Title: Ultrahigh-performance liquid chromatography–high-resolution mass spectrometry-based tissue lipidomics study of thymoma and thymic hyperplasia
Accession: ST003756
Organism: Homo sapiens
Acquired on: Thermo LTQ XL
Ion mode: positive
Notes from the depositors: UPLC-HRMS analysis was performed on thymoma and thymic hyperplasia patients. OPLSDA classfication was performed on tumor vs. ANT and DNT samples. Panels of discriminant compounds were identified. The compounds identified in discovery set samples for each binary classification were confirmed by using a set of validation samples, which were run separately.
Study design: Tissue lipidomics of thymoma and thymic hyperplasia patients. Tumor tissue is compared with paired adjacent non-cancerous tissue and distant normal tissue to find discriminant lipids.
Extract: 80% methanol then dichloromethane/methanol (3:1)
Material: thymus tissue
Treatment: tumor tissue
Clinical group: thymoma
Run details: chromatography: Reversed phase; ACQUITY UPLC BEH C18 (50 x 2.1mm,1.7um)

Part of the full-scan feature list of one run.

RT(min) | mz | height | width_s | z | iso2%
5.02 | 678.505 | 2.7e4 | 9 | 1 | -
5.02 | 686.554 | 1.0e4 | 8 | 1 | -
5.06 | 902.608 | 9.1e3 | 19 | 1 | -
5.07 | 132.101 | 1.0e5 | 11 | - | -
5.07 | 508.470 | 8.3e3 | 9 | 1 | -
5.13 | 723.538 | 2.8e4 | 9 | 1 | 9
5.13 | 702.589 | 1.9e4 | 12 | 1 | -
5.13 | 798.560 | 1.1e4 | 8 | 1 | -
5.13 | 196.795 | 7.8e3 | 6 | - | -
5.14 | 771.520 | 5.7e4 | 7 | 1 | 6
5.14 | 728.519 | 2.0e4 | 10 | 1 | -
5.14 | 175.392 | 8.4e3 | 10 | - | -
5.14 | 620.499 | 7.7e3 | 10 | 1 | -
5.16 | 121.122 | 9.9e4 | 16 | - | -
5.16 | 701.624 | 1.1e4 | 8 | 1 | -
5.16 | 989.680 | 9.2e3 | 14 | 2 | -
5.20 | 814.556 | 1.5e4 | 19 | - | -
5.21 | 594.484 | 6.4e4 | 9 | 1 | 4
5.21 | 840.571 | 9.4e3 | 17 | - | -
5.23 | 788.541 | 5.5e4 | 8 | 1 | 8
5.23 | 795.562 | 1.4e4 | 21 | 1 | -
5.28 | 967.669 | 1.4e4 | 12 | 2 | -
5.34 | 726.529 | 9.3e4 | 6 | 1 | 5
5.34 | 860.562 | 9.1e3 | 17 | 1 | -
5.35 | 121.122 | 9.4e4 | 5 | - | -
5.35 | 698.498 | 7.7e4 | 6 | 1 | 7
5.35 | 900.557 | 1.4e4 | 8 | 1 | 18
5.35 | 737.577 | 9.7e3 | 10 | 1 | -
5.37 | 1170.746 | 5.7e4 | 5 | 1 | 15
5.37 | 429.371 | 2.1e4 | 19 | - | -
5.37 | 128.193 | 2.1e4 | 4 | - | -
5.37 | 804.550 | 1.7e4 | 13 | 1 | -
5.37 | 945.655 | 1.2e4 | 8 | 2 | -
5.39 | 445.366 | 7.3e4 | 17 | 1 | -
5.39 | 540.496 | 8.1e3 | 10 | 1 | -
5.41 | 145.169 | 8.0e4 | 8 | - | -
5.41 | 117.138 | 4.9e4 | 56 | 1 | -
5.41 | 774.563 | 4.3e4 | 9 | 1 | 12
5.41 | 324.216 | 3.0e4 | 16 | 1 | -
5.41 | 103.122 | 2.8e4 | 20 | - | -
5.41 | 734.567 | 2.6e4 | 8 | 1 | 9
5.42 | 174.160 | 8.1e4 | 25 | - | -
5.42 | 840.587 | 1.1e4 | 10 | 1 | -
5.44 | 727.573 | 3.1e4 | 6 | 1 | -
5.44 | 196.791 | 1.1e4 | 11 | - | -
5.44 | 752.577 | 8.9e3 | 9 | 1 | -
5.46 | 704.521 | 7.3e4 | 14 | 1 | 9
5.46 | 672.539 | 3.3e4 | 6 | 1 | -
5.46 | 536.502 | 3.3e4 | 7 | 1 | -
5.46 | 1177.674 | 1.1e4 | 13 | 1 | 34
5.46 | 780.586 | 8.1e3 | 9 | 1 | -
5.47 | 384.346 | 5.8e4 | 19 | 1 | -
5.47 | 792.551 | 3.2e4 | 9 | 1 | 13
5.47 | 136.061 | 1.1e4 | 22 | - | -
5.49 | 122.080 | 3.3e4 | 12 | - | -
5.49 | 338.341 | 1.7e4 | 15 | - | -
5.49 | 312.016 | 1.2e4 | 14 | - | -
5.49 | 1175.699 | 8.3e3 | 15 | 1 | -
5.52 | 102.091 | 4.2e4 | 149 | - | -
5.52 | 487.038 | 1.3e4 | 14 | - | -
5.54 | 677.558 | 6.0e4 | 11 | 1 | 8
5.54 | 806.501 | 3.2e4 | 9 | 1 | 20
5.54 | 806.647 | 2.7e4 | 9 | 1 | -
5.54 | 223.148 | 1.9e4 | 12 | - | -
5.54 | 480.750 | 1.1e4 | 9 | 2 | -
5.54 | 198.680 | 7.8e3 | 12 | - | -
5.55 | 416.363 | 4.1e4 | 17 | 1 | -
5.55 | 105.042 | 3.5e4 | 9 | - | -
5.55 | 505.758 | 3.4e4 | 8 | 2 | -
5.55 | 134.986 | 1.5e4 | 12 | - | -
5.55 | 273.493 | 1.1e4 | 9 | - | -
5.55 | 201.008 | 1.0e4 | 12 | - | -
5.55 | 816.540 | 1.0e4 | 6 | 2 | -
5.55 | 1195.318 | 8.7e3 | 8 | 2 | -
5.55 | 872.520 | 8.7e3 | 9 | 1 | -
5.55 | 325.065 | 7.9e3 | 9 | - | -
5.57 | 267.982 | 2.9e4 | 16 | - | -
5.57 | 386.377 | 2.2e4 | 9 | 1 | -
5.57 | 922.534 | 2.2e4 | 8 | 1 | 17
5.57 | 251.143 | 1.8e4 | 13 | - | -
5.57 | 201.645 | 1.5e4 | 11 | - | -
5.57 | 883.529 | 1.5e4 | 5 | 2 | -
5.57 | 850.534 | 1.4e4 | 7 | 2 | -
5.57 | 194.060 | 1.4e4 | 12 | - | -
5.57 | 428.387 | 1.3e4 | 12 | 1 | -
5.57 | 908.537 | 1.1e4 | 6 | 2 | -
5.57 | 860.528 | 1.1e4 | 5 | 2 | -
5.57 | 836.536 | 1.0e4 | 7 | 2 | -
5.57 | 894.539 | 8.4e3 | 8 | - | -
5.57 | 807.677 | 8.4e3 | 8 | - | -
5.57 | 201.895 | 8.0e3 | 11 | - | -
5.57 | 834.524 | 7.7e3 | 12 | 1 | -
5.59 | 370.354 | 4.9e4 | 9 | 1 | -
5.59 | 807.547 | 3.2e4 | 11 | 1 | -
5.59 | 584.559 | 1.8e4 | 8 | 1 | -
5.59 | 196.794 | 1.7e4 | 31 | - | -
5.59 | 861.545 | 1.6e4 | 9 | 2 | -
5.59 | 875.543 | 1.5e4 | 7 | 2 | -
5.59 | 1194.812 | 1.2e4 | 7 | 1 | -
5.59 | 841.548 | 1.0e4 | 7 | 2 | -
5.59 | 307.054 | 1.0e4 | 9 | - | -
5.59 | 885.534 | 9.5e3 | 8 | 2 | -
5.59 | 756.507 | 8.5e3 | 13 | - | -
5.59 | 356.939 | 8.3e3 | 13 | - | -
5.59 | 1180.817 | 8.2e3 | 7 | 1 | -
5.59 | 990.521 | 8.2e3 | 8 | 1 | -
5.60 | 698.554 | 3.0e4 | 10 | 1 | 12
5.60 | 283.018 | 2.6e4 | 12 | - | -
5.60 | 265.008 | 2.4e4 | 14 | - | -
5.60 | 756.530 | 2.0e4 | 23 | - | -
5.60 | 384.934 | 1.8e4 | 16 | - | -
5.60 | 305.078 | 1.4e4 | 8 | - | -
5.60 | 198.683 | 1.1e4 | 11 | - | -
5.60 | 806.392 | 8.6e3 | 9 | 3 | -
5.60 | 379.000 | 8.6e3 | 19 | - | -
5.62 | 720.536 | 2.0e4 | 8 | 1 | 16
5.62 | 806.638 | 1.6e4 | 5 | - | -
5.62 | 196.798 | 1.5e4 | 6 | - | -
5.62 | 807.523 | 1.3e4 | 11 | - | -
5.62 | 806.722 | 9.9e3 | 10 | - | -
5.62 | 756.616 | 7.8e3 | 15 | - | -
5.63 | 738.505 | 5.3e4 | 9 | 1 | 10
5.63 | 756.598 | 1.5e4 | 13 | 1 | -
5.63 | 756.609 | 9.7e3 | 24 | - | -
5.65 | 783.560 | 2.3e4 | 7 | - | -
5.65 | 736.582 | 1.9e4 | 8 | 1 | -
5.65 | 756.483 | 1.0e4 | 11 | - | -
5.65 | 828.548 | 9.9e3 | 10 | - | -
5.68 | 757.536 | 1.6e4 | 14 | - | -
5.68 | 757.584 | 1.3e4 | 12 | - | -
5.70 | 703.573 | 4.2e4 | 22 | 1 | 9
5.70 | 116.143 | 4.0e4 | 15 | - | -
5.70 | 111.091 | 3.0e4 | 35 | - | -
5.70 | 103.122 | 2.5e4 | 12 | - | -
5.70 | 516.424 | 2.2e4 | 35 | - | -
5.70 | 530.346 | 1.4e4 | 13 | - | -
5.70 | 690.582 | 9.1e3 | 9 | - | -
5.70 | 139.122 | 8.0e3 | 10 | - | -
5.71 | 436.341 | 5.9e4 | 14 | 1 | -
5.71 | 785.586 | 4.4e4 | 7 | 1 | -
5.71 | 117.138 | 4.0e4 | 33 | - | -
5.71 | 113.107 | 3.9e4 | 38 | - | -
5.71 | 130.158 | 1.8e4 | 39 | - | -
5.71 | 104.106 | 1.7e4 | 14 | - | -
5.71 | 784.561 | 1.6e4 | 5 | - | -
5.71 | 221.060 | 1.4e4 | 8 | - | -
5.71 | 196.797 | 1.2e4 | 6 | - | -
5.71 | 460.267 | 8.6e3 | 15 | - | -
5.71 | 116.106 | 8.6e3 | 13 | - | -
5.71 | 901.629 | 8.3e3 | 19 | 2 | -
5.73 | 174.160 | 8.2e4 | 54 | - | -
5.73 | 324.216 | 3.0e4 | 11 | 1 | -
5.73 | 692.520 | 2.1e4 | 11 | - | -
5.73 | 466.533 | 9.4e3 | 9 | 1 | -
5.74 | 115.122 | 3.4e4 | 13 | - | -
5.74 | 100.111 | 1.9e4 | 15 | - | -
5.76 | 145.169 | 7.9e4 | 37 | - | -
5.78 | 840.571 | 2.4e4 | 16 | 1 | 17
5.78 | 693.524 | 1.0e4 | 9 | - | -
5.79 | 856.583 | 7.7e4 | 9 | 1 | 12
5.79 | 198.685 | 7.8e3 | 15 | - | -
5.81 | 132.101 | 9.3e4 | 7 | - | -
5.81 | 721.584 | 8.9e4 | 9 | 1 | 8
5.81 | 782.544 | 7.0e4 | 11 | 1 | -
5.81 | 782.629 | 3.0e4 | 10 | 1 | 14
5.81 | 782.503 | 2.7e4 | 11 | 1 | -
5.81 | 879.616 | 1.1e4 | 12 | - | -
5.83 | 369.351 | 5.5e4 | 7 | 1 | -
5.83 | 816.571 | 2.2e4 | 9 | 1 | -
5.83 | 783.611 | 2.0e4 | 8 | 1 | -
5.83 | 430.406 | 1.1e4 | 39 | - | -
5.84 | 100.288 | 6.1e4 | 9 | - | -
5.84 | 810.597 | 2.8e4 | 12 | 1 | -
5.84 | 100.399 | 2.7e4 | 9 | - | -
5.84 | 783.537 | 2.2e4 | 10 | - | -
5.84 | 195.645 | 1.3e4 | 12 | 2 | -
5.84 | 898.534 | 1.2e4 | 10 | 1 | -
5.84 | 930.603 | 1.0e4 | 8 | 1 | -
5.84 | 196.790 | 8.9e3 | 6 | - | -
5.84 | 885.547 | 8.3e3 | 8 | - | -
5.84 | 764.555 | 7.7e3 | 14 | - | -
5.86 | 804.548 | 2.5e4 | 11 | 1 | -
5.86 | 783.639 | 1.3e4 | 12 | - | -
5.86 | 814.535 | 8.9e3 | 9 | 1 | -
5.87 | 782.490 | 1.7e4 | 11 | 1 | -
5.89 | 782.600 | 6.4e4 | 10 | 1 | -
5.89 | 832.557 | 1.1e4 | 9 | - | -
5.89 | 664.524 | 8.6e3 | 9 | 1 | -
5.91 | 715.573 | 6.9e4 | 10 | 1 | 9
5.91 | 718.536 | 6.7e4 | 14 | 1 | 8
5.91 | 882.597 | 3.9e4 | 10 | 1 | 12
5.91 | 816.587 | 3.0e4 | 9 | 1 | 17
5.91 | 784.509 | 1.1e4 | 15 | - | -
5.91 | 540.512 | 1.1e4 | 7 | - | -
5.91 | 880.118 | 9.2e3 | 17 | - | -
5.92 | 103.111 | 2.4e4 | 159 | - | -
5.92 | 273.493 | 8.1e3 | 6 | - | -
5.94 | 714.504 | 1.9e4 | 10 | 1 | -
5.95 | 859.600 | 1.5e4 | 11 | - | -
5.95 | 857.602 | 9.1e3 | 10 | - | -
5.97 | 660.638 | 1.5e4 | 55 | - | -
5.99 | 790.534 | 1.6e4 | 11 | 1 | -
6.00 | 429.404 | 6.3e4 | 32 | - | -
6.00 | 544.455 | 1.9e4 | 51 | - | -
6.02 | 852.557 | 9.0e4 | 10 | 1 | 13
6.02 | 858.597 | 2.1e4 | 11 | - | -
6.02 | 652.447 | 1.5e4 | 7 | 1 | -
6.02 | 624.415 | 8.9e3 | 8 | - | -
6.04 | 810.525 | 2.0e4 | 15 | 1 | -
6.04 | 738.504 | 1.2e4 | 11 | - | -
6.04 | 816.572 | 8.1e3 | 9 | - | -
6.05 | 794.567 | 8.2e4 | 9 | 1 | 9
6.05 | 928.588 | 3.0e4 | 13 | 1 | 15
6.05 | 125.107 | 2.1e4 | 21 | - | -
6.05 | 740.556 | 1.8e4 | 10 | 1 | -
6.05 | 788.541 | 8.9e3 | 10 | 1 | -
6.07 | 274.274 | 2.7e4 | 39 | - | -
6.09 | 484.413 | 1.1e4 | 8 | 1 | -
6.11 | 540.157 | 3.1e4 | 9 | - | -
6.11 | 141.113 | 1.0e4 | 34 | - | -
6.12 | 822.598 | 7.7e4 | 9 | 1 | 12
6.12 | 564.194 | 1.5e4 | 11 | 1 | 28
6.14 | 766.573 | 4.6e4 | 14 | 1 | -
6.14 | 756.584 | 1.2e4 | 12 | 1 | -
6.16 | 283.299 | 9.3e4 | 10 | 1 | -
6.16 | 241.252 | 7.4e4 | 9 | 1 | -
6.16 | 631.494 | 2.2e4 | 9 | 1 | -
6.16 | 586.436 | 1.2e4 | 8 | 1 | -
6.21 | 772.525 | 1.5e4 | 11 | - | -
6.21 | 760.510 | 1.2e4 | 15 | 1 | -
6.21 | 808.535 | 8.2e3 | 14 | - | -
6.22 | 309.315 | 2.6e4 | 7 | 1 | -
6.22 | 842.587 | 1.6e4 | 11 | 1 | -
6.22 | 745.579 | 7.9e3 | 14 | 1 | -
6.24 | 196.792 | 1.3e4 | 23 | - | -
6.24 | 756.520 | 9.0e3 | 15 | - | -
6.25 | 266.284 | 6.7e4 | 10 | 1 | -
6.25 | 806.608 | 5.2e4 | 9 | 1 | 48
6.25 | 790.572 | 2.2e4 | 10 | 1 | -
6.25 | 572.486 | 1.6e4 | 11 | 1 | -
6.25 | 686.554 | 1.1e4 | 10 | 1 | -
6.27 | 806.532 | 5.0e4 | 8 | 1 | 23
6.27 | 806.624 | 3.0e4 | 10 | 1 | 89
6.27 | 806.519 | 2.7e4 | 11 | 1 | 43
6.27 | 807.623 | 1.5e4 | 11 | - | -
6.27 | 806.678 | 1.1e4 | 9 | 1 | -
6.29 | 848.612 | 3.0e4 | 10 | 1 | 13
6.29 | 764.555 | 1.3e4 | 14 | 1 | -
6.30 | 201.645 | 1.2e4 | 12 | - | -
6.30 | 545.458 | 7.8e3 | 51 | - | -
6.30 | 820.580 | 7.8e3 | 14 | 1 | -
6.32 | 828.547 | 2.0e4 | 10 | 1 | -
6.32 | 198.685 | 7.8e3 | 17 | - | -
6.33 | 790.537 | 2.9e4 | 12 | 1 | -
6.33 | 806.511 | 2.3e4 | 13 | 1 | -
6.33 | 922.534 | 1.6e4 | 10 | 1 | -
6.33 | 786.526 | 1.2e4 | 16 | 1 | -
6.33 | 806.664 | 1.1e4 | 12 | 1 | -
6.35 | 806.538 | 4.4e4 | 15 | 1 | 21
6.35 | 718.580 | 1.5e4 | 11 | - | -
6.37 | 576.548 | 4.1e4 | 8 | 1 | 10
6.38 | 1041.701 | 2.1e4 | 10 | 1 | 23
6.38 | 196.795 | 1.2e4 | 10 | - | -
6.38 | 522.595 | 7.9e3 | 38 | 1 | -
6.40 | 1135.706 | 2.5e4 | 10 | 1 | -
6.42 | 790.556 | 1.8e4 | 11 | 1 | 20
6.42 | 430.407 | 1.0e4 | 22 | - | -
6.43 | 151.096 | 9.2e3 | 9 | - | -
6.45 | 171.149 | 3.9e4 | 57 | - | -
6.45 | 884.612 | 1.0e4 | 16 | 1 | -
6.47 | 818.602 | 8.9e3 | 10 | 1 | -
6.48 | 510.486 | 5.5e4 | 6 | 1 | -
6.48 | 555.544 | 1.2e4 | 5 | 1 | -
6.50 | 904.587 | 1.7e4 | 13 | 1 | -
6.50 | 602.563 | 9.0e3 | 9 | 1 | -
6.52 | 907.514 | 7.9e3 | 13 | 1 | -
6.53 | 773.535 | 6.0e4 | 14 | - | -
6.53 | 808.565 | 1.2e4 | 6 | - | -
6.53 | 750.560 | 1.0e4 | 11 | 1 | -
6.53 | 196.790 | 9.7e3 | 6 | - | -
6.55 | 725.553 | 8.8e4 | 14 | - | -
6.57 | 715.549 | 4.6e4 | 13 | - | -
6.57 | 704.219 | 1.1e4 | 5 | - | -
6.57 | 703.111 | 8.7e3 | 9 | - | -
6.58 | 703.467 | 4.0e4 | 12 | 3 | -
6.58 | 703.693 | 3.4e4 | 7 | 1 | -
6.58 | 704.514 | 3.4e4 | 9 | 1 | -
6.58 | 1066.832 | 2.9e4 | 10 | 2 | -
6.58 | 774.539 | 2.5e4 | 16 | 1 | -
6.58 | 704.644 | 2.5e4 | 15 | 1 | -
6.58 | 196.793 | 2.1e4 | 11 | - | -
6.58 | 703.304 | 1.8e4 | 12 | 1 | -
6.58 | 704.504 | 1.8e4 | 13 | - | -
6.58 | 703.841 | 1.6e4 | 11 | 1 | -
6.58 | 703.854 | 1.6e4 | 15 | 1 | -
6.58 | 703.291 | 1.3e4 | 13 | 2 | -
6.58 | 703.936 | 1.1e4 | 12 | 3 | -
6.58 | 704.201 | 9.7e3 | 9 | - | -
6.58 | 703.929 | 9.4e3 | 13 | 3 | -
6.58 | 704.103 | 8.6e3 | 11 | - | -
6.60 | 704.547 | 9.6e4 | 14 | 1 | -
6.60 | 766.571 | 5.3e4 | 13 | 1 | 15
6.60 | 726.556 | 3.3e4 | 15 | - | -
6.60 | 703.326 | 1.6e4 | 6 | 2 | -
6.60 | 703.963 | 1.2e4 | 11 | - | -
6.60 | 703.946 | 1.1e4 | 10 | 3 | -
6.60 | 703.876 | 1.1e4 | 13 | 2 | -
6.60 | 702.575 | 1.0e4 | 10 | 2 | -
6.60 | 703.199 | 9.5e3 | 8 | - | -
6.60 | 723.045 | 7.9e3 | 12 | - | -
6.61 | 156.241 | 5.1e4 | 6 | - | -
6.61 | 703.699 | 4.1e4 | 10 | 1 | -
6.61 | 703.475 | 4.0e4 | 12 | - | -
6.61 | 703.442 | 3.8e4 | 8 | 1 | 20
6.61 | 156.352 | 3.8e4 | 6 | - | -
6.61 | 704.625 | 3.0e4 | 8 | 1 | -
6.61 | 716.553 | 2.2e4 | 13 | - | -
6.61 | 703.862 | 1.7e4 | 9 | 2 | -
6.61 | 703.311 | 1.7e4 | 13 | - | -
6.61 | 704.417 | 1.6e4 | 6 | 3 | -
6.61 | 703.298 | 1.4e4 | 10 | - | -
6.61 | 703.284 | 1.2e4 | 11 | 2 | -
6.61 | 704.026 | 1.2e4 | 12 | 3 | -
6.61 | 703.132 | 9.7e3 | 8 | - | -
6.61 | 704.189 | 9.4e3 | 13 | 2 | -
6.63 | 176.021 | 2.6e4 | 11 | - | -
6.63 | 703.344 | 2.1e4 | 9 | 2 | -
6.63 | 703.920 | 1.4e4 | 11 | 3 | -
6.63 | 703.906 | 1.4e4 | 10 | 2 | -
6.63 | 703.890 | 1.3e4 | 9 | 1 | -
6.63 | 703.243 | 1.3e4 | 7 | 1 | -
6.63 | 703.255 | 1.2e4 | 6 | - | -
6.63 | 703.266 | 1.2e4 | 9 | - | -
6.63 | 703.227 | 1.1e4 | 9 | - | -
6.63 | 703.952 | 1.1e4 | 13 | 3 | -
6.63 | 704.003 | 1.0e4 | 11 | - | -
6.63 | 707.596 | 9.8e3 | 12 | - | -
6.63 | 198.687 | 8.8e3 | 10 | - | -
6.63 | 704.109 | 8.4e3 | 8 | 3 | -
6.63 | 698.504 | 8.2e3 | 9 | - | -
6.63 | 705.123 | 7.8e3 | 11 | 3 | -
6.64 | 707.555 | 2.3e4 | 8 | 1 | -
6.64 | 685.564 | 2.0e4 | 13 | 1 | -
6.64 | 1067.358 | 1.5e4 | 8 | 2 | -
6.64 | 703.989 | 1.3e4 | 7 | - | -
6.64 | 703.966 | 1.2e4 | 7 | 3 | -
6.64 | 704.296 | 1.2e4 | 12 | 2 | -
6.64 | 703.153 | 1.1e4 | 6 | - | -
6.64 | 703.220 | 1.1e4 | 10 | - | -
6.64 | 703.276 | 1.1e4 | 9 | - | -
6.64 | 703.177 | 1.1e4 | 5 | - | -
6.64 | 722.544 | 9.8e3 | 10 | - | -
6.64 | 703.191 | 9.1e3 | 7 | - | -
6.64 | 703.982 | 8.7e3 | 12 | - | -
6.66 | 716.051 | 4.1e4 | 13 | 1 | -
6.66 | 175.896 | 3.7e4 | 16 | - | -
6.66 | 776.577 | 2.6e4 | 11 | 1 | -
6.66 | 703.805 | 2.1e4 | 15 | 1 | 24
6.66 | 703.826 | 2.0e4 | 8 | 2 | -
6.66 | 703.785 | 1.8e4 | 11 | - | -
6.66 | 703.911 | 1.7e4 | 9 | 2 | -
6.66 | 703.353 | 1.5e4 | 13 | 2 | -
6.66 | 705.366 | 1.3e4 | 10 | 1 | -
6.66 | 703.249 | 1.3e4 | 10 | 1 | -
6.66 | 703.976 | 1.3e4 | 13 | - | -
6.66 | 703.319 | 1.2e4 | 11 | - | -
6.66 | 705.750 | 1.2e4 | 12 | 1 | -
6.66 | 703.884 | 1.2e4 | 12 | - | -
6.66 | 704.122 | 1.1e4 | 10 | 3 | -
6.66 | 727.559 | 1.0e4 | 12 | - | -
6.66 | 703.185 | 1.0e4 | 6 | - | -
6.66 | 703.170 | 1.0e4 | 11 | - | -
6.66 | 184.073 | 9.8e3 | 17 | - | -
6.67 | 703.528 | 8.1e4 | 14 | 1 | 12
6.67 | 703.519 | 8.0e4 | 16 | 1 | 12
6.67 | 703.645 | 5.7e4 | 15 | 1 | -
6.67 | 703.480 | 5.5e4 | 12 | 1 | -
6.67 | 703.664 | 5.1e4 | 10 | 1 | -
6.67 | 196.789 | 2.4e4 | 5 | - | -
6.67 | 703.763 | 1.9e4 | 15 | 2 | -
6.67 | 703.812 | 1.8e4 | 12 | 1 | -
6.67 | 703.333 | 1.5e4 | 13 | 1 | -
6.67 | 703.235 | 1.1e4 | 11 | - | -
6.67 | 704.017 | 1.0e4 | 11 | 3 | -
6.67 | 706.504 | 9.2e3 | 12 | - | -
6.67 | 704.130 | 9.1e3 | 14 | - | -
6.67 | 704.061 | 8.8e3 | 10 | 3 | -
6.67 | 704.234 | 8.4e3 | 11 | 2 | -
6.69 | 703.502 | 4.8e4 | 15 | - | -
6.69 | 703.656 | 4.2e4 | 16 | 1 | -
6.69 | 703.403 | 2.2e4 | 12 | 3 | -
6.69 | 766.538 | 2.1e4 | 20 | 1 | -
6.69 | 176.146 | 1.5e4 | 16 | - | -
6.70 | 703.672 | 4.4e4 | 11 | 1 | -
6.70 | 704.660 | 1.9e4 | 14 | - | -
6.70 | 703.381 | 1.9e4 | 16 | - | -
6.70 | 703.395 | 1.9e4 | 9 | 2 | -
6.70 | 704.475 | 1.7e4 | 14 | - | -
6.70 | 733.519 | 9.5e3 | 10 | - | -
6.72 | 703.487 | 4.6e4 | 11 | 1 | -
